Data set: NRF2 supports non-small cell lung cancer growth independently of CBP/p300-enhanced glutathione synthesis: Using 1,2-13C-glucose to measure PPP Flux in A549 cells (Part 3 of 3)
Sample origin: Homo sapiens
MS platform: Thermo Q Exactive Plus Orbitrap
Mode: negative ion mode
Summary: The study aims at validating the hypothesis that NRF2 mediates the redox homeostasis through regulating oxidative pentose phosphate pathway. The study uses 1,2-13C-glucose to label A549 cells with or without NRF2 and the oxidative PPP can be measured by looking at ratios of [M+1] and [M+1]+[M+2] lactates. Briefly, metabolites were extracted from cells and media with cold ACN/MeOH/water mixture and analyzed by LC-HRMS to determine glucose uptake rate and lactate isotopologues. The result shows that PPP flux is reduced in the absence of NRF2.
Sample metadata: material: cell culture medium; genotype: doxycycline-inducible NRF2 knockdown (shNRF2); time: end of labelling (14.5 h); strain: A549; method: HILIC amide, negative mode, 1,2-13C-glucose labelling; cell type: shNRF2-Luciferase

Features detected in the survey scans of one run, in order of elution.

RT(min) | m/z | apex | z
7.18 | 118.926 | 5.7e5 | -
7.18 | 116.933 | 3.9e5 | -
7.18 | 155.063 | 1.3e5 | -
7.18 | 116.968 | 1.4e5 | -
7.18 | 134.046 | 1.0e6 | -
7.19 | 99.924 | 1.8e5 | -
7.20 | 116.933 | 3.8e5 | -
7.20 | 76.969 | 1.4e5 | -
7.20 | 172.965 | 9.9e4 | -
7.21 | 125.899 | 1.7e5 | -
7.21 | 116.923 | 1.4e5 | -
7.21 | 154.938 | 1.3e5 | -
7.21 | 155.007 | 1.4e5 | -
7.24 | 60.019 | 2.8e5 | -
7.24 | 99.924 | 1.6e5 | -
7.25 | 116.923 | 1.4e5 | -
7.25 | 172.949 | 8.7e4 | -
7.25 | 61.019 | 1.7e5 | -
7.26 | 116.933 | 4.0e5 | -
7.26 | 137.026 | 1.0e5 | -
7.27 | 61.019 | 1.7e5 | -
7.27 | 383.317 | 1.0e5 | -
7.27 | 172.965 | 1.0e5 | -
7.27 | 116.888 | 9.5e4 | -
7.27 | 365.555 | 9.3e4 | -
7.27 | 154.940 | 9.2e4 | -
7.27 | 76.969 | 1.6e5 | -
7.27 | 116.968 | 1.4e5 | -
7.27 | 155.063 | 1.3e5 | -
7.27 | 173.030 | 9.3e4 | -
7.29 | 172.949 | 8.9e4 | -
7.29 | 116.924 | 9.3e4 | -
7.30 | 169.876 | 9.1e4 | -
7.30 | 154.938 | 1.2e5 | -
7.31 | 99.924 | 1.8e5 | -
7.31 | 125.899 | 2.3e5 | -
7.31 | 61.971 | 2.3e5 | -
7.32 | 243.033 | 1.2e5 | -
7.33 | 137.026 | 1.1e5 | -
7.33 | 60.031 | 1.5e5 | -
7.33 | 155.063 | 1.2e5 | -
7.33 | 173.030 | 9.3e4 | -
7.34 | 116.968 | 1.4e5 | -
7.34 | 125.899 | 2.0e5 | -
7.36 | 155.007 | 1.3e5 | -
7.37 | 116.933 | 4.0e5 | -
7.37 | 99.924 | 1.4e5 | -
7.37 | 125.899 | 1.8e5 | -
7.39 | 116.933 | 4.1e5 | -
7.39 | 172.884 | 9.6e4 | -
7.40 | 136.990 | 6.3e5 | -
7.40 | 137.939 | 8.7e5 | -
7.40 | 76.968 | 1.5e5 | -
7.41 | 99.924 | 1.8e5 | -
7.42 | 258.958 | 1.2e5 | -
7.42 | 134.046 | 1.0e6 | -
7.42 | 125.899 | 2.0e5 | -
7.43 | 172.965 | 1.1e5 | -
7.45 | 136.990 | 6.1e5 | -
7.45 | 116.933 | 4.6e5 | -
7.45 | 76.969 | 1.6e5 | -
7.46 | 116.968 | 1.4e5 | -
7.46 | 155.063 | 1.4e5 | -
7.46 | 116.923 | 1.3e5 | -
7.46 | 137.026 | 1.1e5 | -
7.46 | 173.030 | 9.1e4 | -
7.46 | 125.899 | 1.6e5 | -
7.48 | 134.046 | 1.1e6 | -
7.48 | 155.007 | 1.4e5 | -
7.49 | 154.938 | 1.3e5 | -
7.49 | 116.886 | 1.5e5 | -
7.49 | 172.883 | 9.8e4 | -
7.50 | 99.924 | 2.1e5 | -
7.50 | 155.007 | 1.4e5 | -
7.51 | 116.933 | 4.1e5 | -
7.53 | 137.026 | 1.0e5 | -
7.54 | 137.939 | 9.0e5 | -
7.54 | 125.899 | 2.0e5 | -
7.54 | 61.019 | 1.6e5 | -
7.54 | 155.063 | 1.3e5 | -
7.55 | 173.030 | 8.7e4 | -
7.55 | 116.968 | 1.4e5 | -
7.56 | 116.923 | 1.5e5 | -
7.56 | 172.949 | 1.0e5 | -
7.57 | 116.933 | 4.4e5 | -
7.57 | 243.033 | 1.0e5 | -
7.57 | 383.317 | 8.8e4 | -
7.57 | 246.937 | 8.4e4 | -
7.57 | 383.066 | 9.7e4 | -
7.57 | 172.884 | 9.0e4 | -
7.58 | 154.938 | 1.3e5 | -
7.58 | 116.923 | 1.3e5 | -
7.59 | 125.899 | 2.2e5 | -
7.59 | 137.026 | 1.1e5 | -
7.59 | 169.876 | 1.0e5 | -
7.60 | 116.933 | 4.8e5 | -
7.61 | 62.003 | 2.3e5 | -
7.61 | 116.968 | 1.4e5 | -
7.61 | 172.965 | 1.0e5 | -
7.61 | 173.031 | 1.0e5 | -
7.61 | 120.015 | 1.7e5 | -
7.62 | 61.971 | 2.2e5 | -
7.62 | 154.939 | 1.2e5 | -
7.63 | 125.899 | 1.7e5 | -
7.63 | 76.969 | 1.4e5 | -
7.63 | 116.887 | 1.3e5 | -
7.63 | 116.923 | 1.4e5 | -
7.64 | 99.924 | 1.9e5 | -
7.64 | 155.062 | 1.3e5 | -
7.65 | 116.933 | 4.3e5 | -
7.65 | 155.007 | 1.3e5 | -
7.65 | 169.876 | 9.9e4 | -
7.65 | 114.935 | 9.3e5 | -
7.67 | 116.923 | 1.4e5 | -
7.67 | 383.066 | 1.1e5 | -
7.68 | 172.884 | 8.9e4 | -
7.68 | 268.094 | 8.3e4 | -
7.68 | 116.933 | 4.3e5 | -
7.69 | 125.899 | 1.8e5 | -
7.69 | 134.046 | 9.4e5 | -
7.69 | 99.924 | 1.7e5 | -
7.71 | 155.063 | 1.2e5 | -
7.71 | 116.968 | 1.4e5 | -
7.71 | 243.033 | 9.8e4 | -
7.71 | 173.030 | 9.5e4 | -
7.72 | 116.933 | 4.2e5 | -
7.72 | 125.899 | 2.0e5 | -
7.72 | 61.020 | 1.5e5 | -
7.72 | 116.923 | 1.4e5 | -
7.73 | 76.969 | 1.4e5 | -
7.73 | 125.899 | 1.5e5 | -
7.74 | 137.026 | 1.4e5 | -
7.74 | 60.001 | 1.5e5 | -
7.74 | 155.008 | 1.2e5 | -
7.75 | 134.046 | 9.9e5 | -
7.75 | 136.990 | 6.1e5 | -
7.77 | 60.019 | 2.1e5 | -
7.77 | 172.883 | 9.2e4 | -
7.77 | 116.933 | 5.1e5 | -
7.77 | 125.899 | 2.1e5 | -
7.77 | 116.886 | 1.5e5 | -
7.79 | 125.899 | 2.0e5 | -
7.79 | 116.933 | 4.9e5 | -
7.80 | 155.008 | 1.4e5 | -
7.80 | 134.046 | 1.1e6 | -
7.81 | 116.968 | 1.5e5 | -
7.81 | 76.969 | 1.4e5 | -
7.81 | 172.949 | 1.0e5 | -
7.81 | 155.063 | 1.4e5 | -
7.81 | 173.031 | 9.1e4 | -
7.82 | 154.994 | 1.8e5 | -
7.82 | 125.899 | 2.1e5 | -
7.82 | 99.924 | 1.7e5 | -
7.83 | 76.968 | 1.2e5 | -
7.84 | 142.019 | 2.8e5 | -
7.84 | 116.886 | 1.5e5 | -
7.84 | 116.923 | 1.3e5 | -
7.84 | 172.883 | 9.1e4 | -
7.84 | 116.933 | 4.8e5 | -
7.86 | 99.924 | 1.9e5 | -
7.87 | 125.899 | 1.9e5 | -
7.88 | 76.968 | 1.6e5 | -
7.89 | 60.019 | 2.2e5 | -
7.90 | 137.026 | 1.0e5 | -
7.91 | 169.876 | 1.1e5 | -
7.91 | 116.933 | 4.9e5 | -
7.91 | 125.899 | 2.2e5 | -
7.91 | 116.968 | 1.5e5 | -
7.91 | 60.031 | 1.5e5 | -
7.91 | 155.063 | 1.3e5 | -
7.91 | 173.030 | 9.3e4 | -
7.92 | 76.968 | 1.3e5 | -
7.92 | 116.923 | 1.4e5 | -
7.93 | 99.924 | 2.3e5 | -
7.93 | 116.886 | 1.4e5 | -
7.93 | 169.876 | 8.6e4 | -
7.94 | 154.938 | 1.3e5 | -
7.95 | 116.933 | 4.8e5 | -
7.95 | 125.899 | 2.1e5 | -
